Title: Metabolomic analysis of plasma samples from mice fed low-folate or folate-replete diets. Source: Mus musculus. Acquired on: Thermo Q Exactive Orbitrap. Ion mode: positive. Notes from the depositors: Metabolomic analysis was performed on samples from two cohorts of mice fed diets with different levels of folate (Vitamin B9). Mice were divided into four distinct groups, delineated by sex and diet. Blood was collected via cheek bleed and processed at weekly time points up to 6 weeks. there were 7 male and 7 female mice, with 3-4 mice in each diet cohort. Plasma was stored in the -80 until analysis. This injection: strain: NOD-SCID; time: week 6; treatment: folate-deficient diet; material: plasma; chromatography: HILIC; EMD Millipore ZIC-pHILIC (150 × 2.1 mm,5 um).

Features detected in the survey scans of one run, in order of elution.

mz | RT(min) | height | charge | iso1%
910.460 | 13.07 | 2.7e5 | - | -
171.138 | 13.07 | 1.1e5 | - | -
790.617 | 13.07 | 9.4e4 | - | -
144.927 | 13.12 | 1.4e5 | - | -
803.407 | 13.12 | 1.1e5 | - | -
382.876 | 13.12 | 1.0e5 | - | -
758.773 | 13.14 | 1.2e5 | - | -
219.174 | 13.14 | 9.1e4 | - | -
220.925 | 13.18 | 1.8e5 | - | -
135.061 | 13.18 | 1.6e5 | - | -
164.930 | 13.20 | 1.7e5 | - | -
199.181 | 13.20 | 9.3e4 | - | -
128.954 | 13.22 | 5.3e5 | - | -
304.899 | 13.22 | 9.0e4 | - | -
400.887 | 13.22 | 8.8e4 | - | -
396.915 | 13.24 | 1.2e5 | - | -
853.494 | 13.24 | 1.1e5 | - | -
135.144 | 13.26 | 1.6e5 | - | -
910.462 | 13.32 | 1.5e5 | - | -
330.073 | 13.40 | 1.1e5 | - | -
231.069 | 13.42 | 1.1e5 | - | -
308.091 | 13.44 | 4.2e5 | - | -
135.108 | 13.46 | 1.9e5 | - | -
311.094 | 13.46 | 1.0e5 | - | -
246.181 | 13.48 | 1.4e5 | - | -
135.106 | 13.50 | 3.0e5 | - | -
185.069 | 13.50 | 1.3e5 | - | -
293.218 | 13.50 | 1.1e5 | - | -
116.115 | 13.50 | 1.0e5 | - | -
359.164 | 13.52 | 3.4e5 | - | -
315.187 | 13.52 | 2.9e5 | - | -
207.051 | 13.52 | 1.6e5 | - | -
980.817 | 13.54 | 2.2e5 | - | -
112.076 | 13.60 | 1.3e5 | - | -
147.119 | 13.62 | 3.3e5 | - | -
191.103 | 13.62 | 2.2e5 | - | -
101.107 | 13.62 | 1.8e5 | - | -
130.125 | 13.62 | 1.5e5 | - | -
136.100 | 13.62 | 1.4e5 | - | -
148.110 | 13.64 | 3.3e5 | - | -
154.124 | 13.64 | 1.7e5 | - | -
147.159 | 13.64 | 1.7e5 | - | -
147.067 | 13.64 | 1.3e5 | - | -
130.049 | 13.64 | 1.1e5 | - | -
135.061 | 13.64 | 1.1e5 | - | -
102.091 | 13.64 | 9.8e4 | - | -
130.081 | 13.66 | 2.6e5 | - | -
90.094 | 13.66 | 2.1e5 | - | -
131.083 | 13.66 | 1.4e5 | - | -
147.121 | 13.66 | 1.1e5 | - | -
337.169 | 13.68 | 1.6e5 | - | -
137.116 | 13.68 | 1.3e5 | - | -
358.200 | 13.72 | 2.6e5 | - | -
135.097 | 13.72 | 2.4e5 | - | -
210.109 | 13.72 | 1.6e5 | - | -
209.075 | 13.72 | 1.2e5 | - | -
199.091 | 13.72 | 9.9e4 | - | -
402.164 | 13.72 | 9.9e4 | - | -
177.109 | 13.74 | 1.8e5 | - | -
413.164 | 13.76 | 1.0e5 | - | -
331.165 | 13.76 | 9.3e4 | - | -
192.080 | 13.78 | 1.1e5 | - | -
907.259 | 13.82 | 1.4e5 | - | -
363.046 | 13.82 | 9.9e4 | - | -
853.243 | 13.88 | 1.5e5 | - | -
860.934 | 13.88 | 1.2e5 | - | -
853.306 | 13.90 | 4.1e5 | - | -
918.129 | 13.90 | 1.8e5 | - | -
974.996 | 13.90 | 1.4e5 | 2 | 128
918.328 | 13.92 | 2.3e5 | - | -
803.644 | 13.92 | 1.8e5 | - | -
231.069 | 13.92 | 1.6e5 | - | -
853.556 | 13.94 | 4.0e5 | - | -
918.059 | 13.94 | 2.0e5 | - | -
858.676 | 13.94 | 1.9e5 | - | -
910.327 | 13.96 | 5.2e5 | - | -
910.126 | 13.96 | 4.5e5 | 3 | 95
853.432 | 13.96 | 4.3e5 | - | -
803.289 | 13.96 | 2.9e5 | - | -
803.111 | 13.96 | 2.2e5 | - | -
910.061 | 13.96 | 2.1e5 | 3 | 227
853.495 | 13.98 | 5.6e5 | - | -
910.261 | 13.98 | 4.0e5 | - | -
803.348 | 13.98 | 2.9e5 | - | -
758.884 | 13.98 | 1.4e5 | - | -
975.279 | 14.00 | 4.6e5 | - | -
975.350 | 14.00 | 3.4e5 | - | -
974.921 | 14.00 | 1.9e5 | 2 | 119
915.658 | 14.00 | 1.7e5 | - | -
801.115 | 14.00 | 1.0e5 | - | -
910.527 | 14.02 | 3.3e5 | - | -
803.466 | 14.02 | 3.3e5 | - | -
803.524 | 14.02 | 3.0e5 | - | -
803.170 | 14.02 | 2.8e5 | - | -
858.490 | 14.02 | 2.1e5 | - | -
980.776 | 14.02 | 1.5e5 | - | -
983.781 | 14.02 | 1.4e5 | - | -
803.231 | 14.04 | 3.2e5 | - | -
975.636 | 14.04 | 1.7e5 | - | -
981.062 | 14.04 | 1.2e5 | - | -
861.120 | 14.04 | 1.1e5 | - | -
253.096 | 14.04 | 1.0e5 | - | -
803.408 | 14.06 | 3.1e5 | - | -
975.207 | 14.06 | 3.1e5 | - | -
803.583 | 14.06 | 1.9e5 | - | -
175.111 | 14.08 | 6.3e5 | - | -
910.597 | 14.08 | 4.3e5 | - | -
910.195 | 14.08 | 4.1e5 | - | -
853.241 | 14.08 | 2.9e5 | 2 | 90
213.075 | 14.08 | 2.6e5 | - | -
175.060 | 14.08 | 2.1e5 | - | -
175.132 | 14.08 | 1.6e5 | - | -
910.662 | 14.08 | 1.6e5 | - | -
386.206 | 14.10 | 6.2e5 | - | -
70.065 | 14.10 | 4.1e5 | - | -
853.369 | 14.10 | 3.5e5 | - | -
179.090 | 14.10 | 2.8e5 | - | -
393.194 | 14.10 | 1.8e5 | - | -
235.057 | 14.10 | 1.7e5 | - | -
909.994 | 14.10 | 1.4e5 | - | -
408.188 | 14.10 | 9.6e4 | - | -
317.060 | 14.10 | 9.3e4 | - | -
116.115 | 14.10 | 9.0e4 | - | -
130.098 | 14.12 | 1.2e6 | - | -
157.108 | 14.12 | 2.2e5 | - | -
229.091 | 14.12 | 1.7e5 | - | -
219.109 | 14.12 | 1.6e5 | - | -
259.075 | 14.12 | 9.7e4 | - | -
176.116 | 14.14 | 1.3e6 | 1 | 8
219.083 | 14.14 | 8.9e5 | 1 | 9
116.071 | 14.14 | 5.7e5 | - | -
371.212 | 14.14 | 5.5e5 | 1 | 14
853.620 | 14.14 | 4.2e5 | - | -
861.057 | 14.14 | 2.2e5 | - | -
349.230 | 14.14 | 2.0e5 | - | -
853.682 | 14.14 | 1.9e5 | - | -
238.115 | 14.14 | 1.7e5 | - | -
396.214 | 14.14 | 1.4e5 | - | -
918.728 | 14.14 | 1.0e5 | - | -
415.176 | 14.14 | 9.9e4 | - | -
175.111 | 14.16 | 5.5e5 | - | -
207.109 | 14.16 | 3.5e5 | - | -
138.105 | 14.16 | 2.2e5 | - | -
381.220 | 14.16 | 1.9e5 | - | -
758.828 | 14.16 | 1.5e5 | - | -
180.074 | 14.16 | 1.1e5 | - | -
135.109 | 14.16 | 1.0e5 | - | -
172.153 | 14.16 | 9.8e4 | - | -
975.134 | 14.18 | 3.4e5 | - | -
175.057 | 14.18 | 3.4e5 | - | -
184.130 | 14.18 | 2.4e5 | - | -
915.594 | 14.18 | 2.3e5 | - | -
167.104 | 14.18 | 2.1e5 | - | -
184.124 | 14.20 | 7.6e5 | - | -
803.288 | 14.20 | 2.1e5 | - | -
175.129 | 14.20 | 1.9e5 | - | -
980.988 | 14.20 | 1.6e5 | - | -
185.119 | 14.20 | 1.3e5 | - | -
198.104 | 14.20 | 1.3e5 | - | -
175.090 | 14.20 | 1.0e5 | - | -
975.067 | 14.22 | 2.9e5 | - | -
184.130 | 14.26 | 2.2e5 | - | -
980.918 | 14.26 | 2.2e5 | - | -
980.847 | 14.26 | 1.1e5 | - | -
175.182 | 14.32 | 1.2e5 | - | -
803.349 | 14.34 | 1.7e5 | - | -
135.109 | 14.38 | 1.3e5 | - | -
135.097 | 14.46 | 3.1e5 | - | -
803.407 | 14.46 | 1.7e5 | - | -
135.144 | 14.48 | 1.7e5 | - | -
135.061 | 14.52 | 1.7e5 | - | -
220.925 | 14.54 | 1.3e5 | - | -
910.393 | 14.54 | 1.0e5 | - | -
189.135 | 14.58 | 7.0e5 | - | -
910.328 | 14.58 | 1.6e5 | - | -
135.109 | 14.62 | 1.2e5 | - | -
975.062 | 14.62 | 9.0e4 | - | -
135.097 | 14.68 | 2.9e5 | - | -
803.170 | 14.68 | 1.5e5 | - | -
616.175 | 14.70 | 7.5e5 | 1 | 40
910.395 | 14.74 | 1.3e5 | - | -
803.470 | 14.74 | 9.3e4 | - | -
845.046 | 14.78 | 1.6e5 | - | -
975.494 | 14.86 | 9.2e4 | - | -
244.933 | 14.88 | 1.0e5 | - | -
910.194 | 14.94 | 1.6e5 | - | -
189.149 | 15.04 | 1.1e5 | - | -
144.982 | 15.08 | 9.7e5 | - | -
135.096 | 15.08 | 3.3e5 | - | -
123.040 | 15.10 | 3.1e5 | - | -
803.289 | 15.10 | 1.1e5 | - | -
290.087 | 15.14 | 1.2e5 | - | -
135.061 | 15.16 | 1.8e5 | - | -
452.880 | 15.16 | 9.2e4 | - | -
674.231 | 15.21 | 1.2e5 | - | -
212.106 | 15.23 | 1.6e5 | - | -
978.145 | 15.23 | 1.5e5 | - | -
215.016 | 15.25 | 1.2e5 | - | -
151.112 | 15.25 | 9.1e4 | - | -
180.898 | 15.27 | 1.8e5 | - | -
318.938 | 15.27 | 1.3e5 | - | -
158.916 | 15.29 | 1.3e5 | - | -
135.144 | 15.31 | 1.8e5 | - | -
212.105 | 15.35 | 1.7e5 | - | -
966.579 | 15.37 | 1.3e5 | - | -
199.169 | 15.37 | 1.1e5 | - | -
391.960 | 15.39 | 1.3e5 | - | -
135.094 | 15.41 | 1.7e5 | - | -
97.991 | 15.41 | 1.2e5 | - | -
138.055 | 15.47 | 2.3e5 | - | -
212.087 | 15.47 | 1.7e5 | - | -
396.915 | 15.49 | 1.7e5 | - | -
382.876 | 15.51 | 1.3e5 | - | -
142.948 | 15.51 | 1.2e5 | - | -
208.154 | 15.51 | 9.6e4 | - | -
673.229 | 15.53 | 3.4e5 | - | -
212.105 | 15.53 | 1.8e5 | - | -
384.220 | 15.53 | 9.0e4 | - | -
322.910 | 15.55 | 1.0e5 | - | -
383.217 | 15.63 | 3.3e5 | - | -
135.097 | 15.65 | 3.3e5 | - | -
133.097 | 15.75 | 9.3e4 | - | -
262.888 | 15.77 | 5.4e5 | - | -
257.933 | 15.79 | 7.6e5 | - | -
284.870 | 15.79 | 3.1e5 | - | -
420.318 | 15.83 | 2.8e5 | - | -
337.899 | 15.85 | 2.6e5 | - | -
342.854 | 15.85 | 1.3e5 | - | -
306.852 | 15.87 | 1.0e5 | - | -
135.061 | 15.93 | 1.5e5 | - | -
164.067 | 15.95 | 1.2e5 | - | -
261.121 | 16.01 | 1.5e5 | - | -
212.013 | 16.01 | 1.1e5 | - | -
212.081 | 16.01 | 1.0e5 | - | -
212.177 | 16.07 | 1.2e5 | - | -
212.105 | 16.09 | 2.3e5 | - | -
135.143 | 16.09 | 2.2e5 | - | -
165.113 | 16.09 | 1.4e5 | - | -
378.901 | 16.09 | 9.2e4 | - | -
142.086 | 16.09 | 9.0e4 | - | -
375.937 | 16.15 | 1.1e5 | - | -
135.096 | 16.17 | 3.8e5 | - | -
329.005 | 16.17 | 2.2e5 | - | -
318.938 | 16.17 | 1.0e5 | - | -
212.087 | 16.19 | 2.1e5 | - | -
274.932 | 16.19 | 1.4e5 | - | -
74.068 | 16.21 | 3.3e5 | - | -
241.154 | 16.27 | 1.3e5 | - | -
135.061 | 16.29 | 1.6e5 | - | -
276.196 | 16.31 | 3.5e5 | - | -
214.099 | 16.31 | 3.4e5 | - | -
166.097 | 16.31 | 1.7e5 | - | -
215.094 | 16.31 | 1.5e5 | - | -
116.115 | 16.31 | 1.1e5 | - | -
226.180 | 16.31 | 9.8e4 | - | -
123.964 | 16.31 | 9.0e4 | - | -
208.154 | 16.33 | 9.1e4 | - | -
212.015 | 16.35 | 1.1e5 | - | -
207.124 | 16.35 | 9.2e4 | - | -
172.116 | 16.37 | 1.3e5 | - | -
304.899 | 16.41 | 1.6e5 | - | -
195.123 | 16.43 | 8.9e4 | - | -
74.096 | 16.47 | 1.3e5 | - | -
251.000 | 16.47 | 9.7e4 | - | -
212.175 | 16.47 | 9.2e4 | - | -
156.077 | 16.51 | 4.3e5 | - | -
173.117 | 16.51 | 9.9e4 | - | -
212.106 | 16.53 | 2.4e5 | - | -
193.134 | 16.53 | 1.3e5 | - | -
125.071 | 16.55 | 6.3e5 | - | -
154.044 | 16.55 | 9.4e4 | - | -
233.968 | 16.57 | 1.0e5 | - | -
135.106 | 16.61 | 2.9e5 | - | -
135.144 | 16.61 | 2.0e5 | - | -
135.110 | 16.61 | 9.3e4 | - | -
239.139 | 16.63 | 4.6e5 | - | -
104.071 | 16.63 | 4.2e5 | - | -
135.097 | 16.63 | 3.3e5 | - | -
230.140 | 16.63 | 3.0e5 | - | -
193.095 | 16.63 | 2.3e5 | - | -
165.088 | 16.63 | 1.6e5 | - | -
311.945 | 16.63 | 1.3e5 | - | -
212.013 | 16.63 | 1.2e5 | - | -
146.980 | 16.65 | 6.5e5 | - | -
156.138 | 16.65 | 1.3e5 | - | -
110.071 | 16.65 | 9.1e4 | - | -
135.107 | 16.67 | 3.7e5 | - | -
150.121 | 16.67 | 1.3e5 | - | -
400.887 | 16.67 | 1.1e5 | - | -
84.044 | 16.67 | 1.1e5 | - | -
391.960 | 16.67 | 8.9e4 | - | -
212.106 | 16.73 | 2.6e5 | - | -
257.149 | 16.73 | 1.5e5 | - | -
219.174 | 16.73 | 1.0e5 | - | -
322.910 | 16.75 | 1.0e5 | - | -
251.054 | 16.77 | 1.6e5 | - | -
82.014 | 16.79 | 1.0e5 | - | -
142.086 | 16.81 | 9.2e4 | - | -
205.086 | 16.83 | 1.3e5 | - | -
378.901 | 16.83 | 9.0e4 | - | -
212.106 | 16.85 | 2.1e5 | - | -
212.081 | 16.85 | 1.0e5 | - | -
226.180 | 16.87 | 1.1e5 | - | -
194.085 | 16.91 | 3.1e5 | - | -
172.133 | 16.93 | 7.1e5 | - | -
74.060 | 16.93 | 1.3e5 | - | -
186.124 | 16.95 | 1.3e5 | - | -
212.084 | 16.97 | 2.6e5 | - | -
135.096 | 16.99 | 3.9e5 | - | -
279.159 | 17.01 | 2.6e5 | - | -
162.076 | 17.01 | 1.5e5 | - | -
297.960 | 17.01 | 1.1e5 | - | -
212.087 | 17.03 | 2.4e5 | - | -
86.060 | 17.03 | 2.2e5 | - | -
128.071 | 17.03 | 1.3e5 | - | -
352.921 | 17.03 | 1.2e5 | - | -
143.040 | 17.09 | 2.1e5 | - | -
164.067 | 17.09 | 9.3e4 | - | -
213.094 | 17.14 | 2.2e5 | - | -
217.107 | 17.16 | 1.1e5 | - | -
149.060 | 17.20 | 1.2e5 | - | -
374.903 | 17.22 | 2.5e5 | - | -
82.014 | 17.22 | 9.9e4 | - | -
203.053 | 17.22 | 9.8e4 | - | -
228.196 | 17.24 | 3.3e5 | - | -
135.142 | 17.24 | 2.3e5 | - | -
109.101 | 17.24 | 1.9e5 | - | -
351.937 | 17.24 | 1.4e5 | - | -
130.159 | 17.24 | 1.1e5 | - | -
322.910 | 17.24 | 1.1e5 | - | -
331.002 | 17.24 | 1.0e5 | - | -
278.903 | 17.24 | 1.0e5 | - | -
155.107 | 17.26 | 2.9e5 | - | -
168.069 | 17.26 | 2.7e5 | - | -
175.090 | 17.26 | 9.5e4 | - | -
235.080 | 17.28 | 4.9e5 | - | -
198.001 | 17.28 | 1.3e5 | - | -
171.138 | 17.28 | 9.8e4 | - | -
162.929 | 17.28 | 9.7e4 | - | -
126.055 | 17.30 | 1.2e5 | - | -
135.110 | 17.30 | 1.0e5 | - | -
151.112 | 17.30 | 9.4e4 | - | -
452.880 | 17.32 | 1.2e5 | - | -
212.081 | 17.32 | 1.1e5 | - | -
244.933 | 17.32 | 1.1e5 | - | -
212.105 | 17.36 | 2.2e5 | - | -
252.049 | 17.36 | 1.9e5 | - | -
296.926 | 17.38 | 1.4e5 | - | -
139.050 | 17.38 | 1.2e5 | - | -
113.071 | 17.38 | 1.1e5 | - | -
199.181 | 17.40 | 1.3e5 | - | -
274.944 | 17.42 | 1.1e5 | - | -
199.169 | 17.42 | 1.0e5 | - | -
422.867 | 17.44 | 9.5e4 | - | -
90.063 | 17.46 | 4.0e5 | - | -
135.096 | 17.46 | 3.7e5 | - | -
438.841 | 17.46 | 1.2e5 | - | -
445.164 | 17.48 | 2.6e5 | - | -
135.109 | 17.48 | 2.1e5 | - | -
150.027 | 17.48 | 1.6e5 | - | -
171.099 | 17.48 | 1.1e5 | - | -
125.107 | 17.48 | 9.2e4 | - | -
290.269 | 17.50 | 1.7e5 | - | -
164.930 | 17.50 | 1.4e5 | - | -
226.180 | 17.52 | 9.0e4 | - | -
212.106 | 17.56 | 2.3e5 | - | -
186.944 | 17.56 | 2.1e5 | - | -
168.138 | 17.56 | 1.8e5 | - | -
233.915 | 17.56 | 1.3e5 | - | -
186.912 | 17.56 | 1.0e5 | - | -
202.922 | 17.58 | 1.7e5 | - | -
292.908 | 17.58 | 1.3e5 | - | -
202.934 | 17.58 | 1.2e5 | - | -
235.913 | 17.58 | 1.1e5 | - | -
406.202 | 17.58 | 1.1e5 | - | -
362.023 | 17.58 | 1.0e5 | - | -
290.884 | 17.60 | 1.8e5 | - | -
250.892 | 17.60 | 1.5e5 | - | -
268.893 | 17.60 | 1.3e5 | - | -
356.855 | 17.62 | 1.2e5 | - | -
123.964 | 17.62 | 1.0e5 | - | -
219.174 | 17.62 | 9.2e4 | - | -
405.199 | 17.64 | 3.7e5 | - | -
135.097 | 17.72 | 3.2e5 | - | -
236.073 | 17.72 | 2.8e5 | - | -
791.791 | 17.72 | 1.1e5 | - | -
189.149 | 17.72 | 1.0e5 | - | -
194.115 | 17.74 | 3.7e5 | - | -
963.513 | 17.74 | 3.1e5 | - | -
121.966 | 17.74 | 1.5e5 | - | -
316.188 | 17.74 | 1.1e5 | - | -
128.946 | 17.76 | 1.3e6 | - | -
136.022 | 17.76 | 2.1e5 | - | -
140.971 | 17.78 | 2.0e5 | - | -
362.023 | 17.79 | 1.7e5 | - | -
111.055 | 17.79 | 1.6e5 | - | -
250.178 | 17.79 | 1.4e5 | - | -
107.070 | 17.81 | 2.0e5 | - | -
128.914 | 17.83 | 1.2e6 | - | -
256.059 | 17.83 | 3.0e5 | - | -
